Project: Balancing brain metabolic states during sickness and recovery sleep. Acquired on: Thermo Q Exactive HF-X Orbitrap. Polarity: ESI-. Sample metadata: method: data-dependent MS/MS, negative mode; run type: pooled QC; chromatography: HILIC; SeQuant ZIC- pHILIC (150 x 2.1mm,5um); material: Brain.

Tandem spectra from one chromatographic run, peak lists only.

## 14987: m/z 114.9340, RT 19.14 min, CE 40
	(114.9340,100)
	(97.9312,23)
	(71.0502,15)
	(71.0136,3)
	(97.0296,3)

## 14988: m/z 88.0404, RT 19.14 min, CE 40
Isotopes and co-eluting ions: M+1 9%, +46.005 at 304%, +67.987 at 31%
	(88.0404,100)
	(70.0344,5)
	(66.9251,5)

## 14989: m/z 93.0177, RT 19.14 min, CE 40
	(74.9907,100)
	(76.9875,63)
	(73.0115,35)
	(65.0397,30)

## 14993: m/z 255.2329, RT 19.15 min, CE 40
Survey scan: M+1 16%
	(78.9590,100)
	(196.8950,51)
	(178.8844,25)
	(226.8608,23)
	(241.8477,21)
	(116.9284,18)
	(244.8728,7)
	(77.0629,7)
	(149.0671,7)
	(181.8451,6)
	(153.1518,6)
	(142.0913,6)
	(148.1658,6)
	(149.0510,6)

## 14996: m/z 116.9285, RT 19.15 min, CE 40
	(100.9258,100)

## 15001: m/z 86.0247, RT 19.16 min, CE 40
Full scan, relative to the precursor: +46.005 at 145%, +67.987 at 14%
	(86.0248,100)
	(78.9590,60)

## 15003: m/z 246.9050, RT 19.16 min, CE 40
	(246.9053,100)
	(78.9588,5)
	(131.1042,3)
	(115.8382,3)

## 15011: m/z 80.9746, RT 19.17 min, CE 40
	(78.9590,100)
	(80.9745,98)
	(62.9641,7)

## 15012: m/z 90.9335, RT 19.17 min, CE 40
	(74.9907,100)
	(90.9335,6)
	(59.9671,5)

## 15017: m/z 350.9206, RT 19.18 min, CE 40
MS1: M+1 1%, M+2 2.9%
	(174.9566,100)
	(156.9460,75)
	(78.9589,19)
	(116.9286,3)

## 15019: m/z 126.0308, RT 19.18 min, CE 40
	(126.0306,100)
	(55.0300,16)

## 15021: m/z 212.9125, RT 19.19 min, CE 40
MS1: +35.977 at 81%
	(78.9590,100)
	(212.9127,21)
	(94.9901,3)

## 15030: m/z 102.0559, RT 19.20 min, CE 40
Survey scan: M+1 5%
	(102.0557,100)
	(73.0294,27)
	(61.9881,10)
	(84.0453,6)

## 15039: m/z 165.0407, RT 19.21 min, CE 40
	(149.0094,100)
	(165.0410,23)
	(121.0294,18)
	(79.9573,10)
	(74.9906,9)
	(93.0013,5)
	(91.0220,4)

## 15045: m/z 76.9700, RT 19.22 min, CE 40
	(76.9700,100)
	(59.9851,12)
	(59.9671,2)
	(61.9640,1)

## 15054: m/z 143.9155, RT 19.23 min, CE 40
	(99.9257,100)
	(143.9157,12)
	(113.9840,4)

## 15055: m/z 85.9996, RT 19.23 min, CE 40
	(85.9996,100)
	(86.0246,32)
	(86.0610,9)
	(86.0328,8)

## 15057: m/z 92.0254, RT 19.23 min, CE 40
	(75.9902,100)
	(74.9907,27)
	(75.9942,13)
	(92.0258,9)
	(65.0141,7)
	(60.9664,6)
	(59.9669,6)

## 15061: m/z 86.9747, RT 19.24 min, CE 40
	(78.9590,100)

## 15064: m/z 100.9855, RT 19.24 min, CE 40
	(57.0343,100)
	(56.9957,52)
	(60.9929,41)
	(98.8912,31)

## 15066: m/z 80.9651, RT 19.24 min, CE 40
	(78.9590,100)
	(80.9653,66)
	(62.9639,5)

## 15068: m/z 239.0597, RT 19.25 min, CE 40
	(223.0284,100)
	(158.9254,48)
	(126.0921,18)
	(116.9284,11)
	(74.9905,11)
	(194.9060,9)
	(91.0220,8)
	(78.9588,7)
	(149.0098,6)
	(160.8930,6)
	(85.0655,5)
	(195.1394,4)
	(206.9979,4)
	(232.7746,3)

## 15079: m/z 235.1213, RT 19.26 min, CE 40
	(220.1469,100)
	(235.1208,46)
	(216.9248,41)
	(78.9590,27)
	(177.0921,23)
	(216.9105,20)
	(156.9356,11)
	(190.8490,9)
	(205.1228,8)
	(218.0949,8)
	(178.0994,5)
	(207.1384,4)

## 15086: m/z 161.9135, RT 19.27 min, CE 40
	(115.9206,100)
	(161.9137,17)

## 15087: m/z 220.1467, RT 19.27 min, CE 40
	(220.1468,100)
	(205.1234,26)
	(148.0529,7)
	(134.0689,3)
	(133.0656,2)
	(55.0442,1)
	(55.0467,1)
	(55.0364,1)
	(202.8512,1)
	(55.0387,1)

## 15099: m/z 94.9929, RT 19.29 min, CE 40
	(76.9700,100)
	(94.9929,13)
	(78.9590,5)

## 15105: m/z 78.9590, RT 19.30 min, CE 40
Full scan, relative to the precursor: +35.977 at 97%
	(78.9590,100)
	(78.9188,3)

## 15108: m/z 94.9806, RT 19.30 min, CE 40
	(77.9696,100)
	(78.9590,32)

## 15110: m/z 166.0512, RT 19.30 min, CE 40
	(166.0541,100)
	(79.9573,51)
	(68.9957,13)
	(150.0093,4)
	(80.9651,4)
	(136.0527,3)

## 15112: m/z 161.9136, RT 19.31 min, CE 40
	(116.9208,100)
	(145.8902,7)
	(89.0425,6)
	(115.9207,5)
	(61.9881,4)
	(135.0813,3)

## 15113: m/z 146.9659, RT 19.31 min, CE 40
	(61.9883,100)
	(87.0086,7)
	(54.9586,6)

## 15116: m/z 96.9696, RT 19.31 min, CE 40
	(78.9590,100)
	(96.9696,19)

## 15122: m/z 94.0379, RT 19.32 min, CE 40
	(94.0376,100)
	(76.9700,36)
	(66.0349,8)
	(75.9901,3)
	(74.0108,2)
	(78.9584,2)
	(78.9728,1)

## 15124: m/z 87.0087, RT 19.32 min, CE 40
	(78.9590,100)
	(87.0087,5)

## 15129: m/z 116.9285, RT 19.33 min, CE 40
	(100.9258,100)

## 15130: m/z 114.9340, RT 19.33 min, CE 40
	(114.9341,100)
	(97.9313,23)
	(71.0503,12)
	(71.0137,2)
	(102.9489,2)

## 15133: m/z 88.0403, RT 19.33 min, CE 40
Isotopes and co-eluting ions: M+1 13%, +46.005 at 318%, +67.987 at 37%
	(88.0404,100)
	(84.9867,5)

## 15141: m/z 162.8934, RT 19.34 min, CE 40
	(162.8933,100)
	(116.9208,95)
	(61.9882,6)
	(145.8904,6)
	(89.0426,5)
	(115.9204,3)

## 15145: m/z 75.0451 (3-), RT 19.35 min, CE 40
	(59.9671,100)
	(93.0012,65)
	(73.0294,25)

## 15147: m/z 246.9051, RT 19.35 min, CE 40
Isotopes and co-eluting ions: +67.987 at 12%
	(246.9053,100)
	(78.9589,12)

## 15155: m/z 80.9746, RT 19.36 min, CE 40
	(80.9746,100)
	(78.9590,100)
	(62.9639,6)

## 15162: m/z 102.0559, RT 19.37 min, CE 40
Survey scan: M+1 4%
	(102.0559,100)
	(61.9882,30)
	(73.0295,28)

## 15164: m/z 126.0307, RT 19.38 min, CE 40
	(126.0309,100)
	(55.0296,17)

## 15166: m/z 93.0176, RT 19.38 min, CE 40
	(74.9907,100)
	(76.9875,59)
	(73.0114,40)
	(65.0395,24)

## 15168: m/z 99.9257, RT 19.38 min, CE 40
	(99.9257,100)
	(58.0295,11)
	(52.0757,2)
	(59.0807,2)

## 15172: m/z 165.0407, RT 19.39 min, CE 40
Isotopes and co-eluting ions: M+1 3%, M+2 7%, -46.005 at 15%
	(149.0094,100)
	(121.0294,20)
	(165.0409,19)
	(74.9906,8)
	(79.9573,7)
	(91.0219,4)

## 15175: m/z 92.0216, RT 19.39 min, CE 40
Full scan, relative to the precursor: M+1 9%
	(75.9901,100)
	(74.9906,32)
	(92.0216,14)
	(75.9941,13)
	(60.9668,5)
	(59.9669,4)

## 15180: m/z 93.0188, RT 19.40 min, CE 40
	(74.9907,100)
	(76.9874,63)
	(73.0114,44)
	(65.0394,26)

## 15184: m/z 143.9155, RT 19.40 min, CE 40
	(99.9257,100)
	(143.9155,10)

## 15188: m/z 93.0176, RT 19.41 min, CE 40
	(74.9907,100)
	(76.9875,52)
	(73.0115,49)
	(65.0395,32)

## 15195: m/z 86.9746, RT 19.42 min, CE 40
	(78.9590,100)
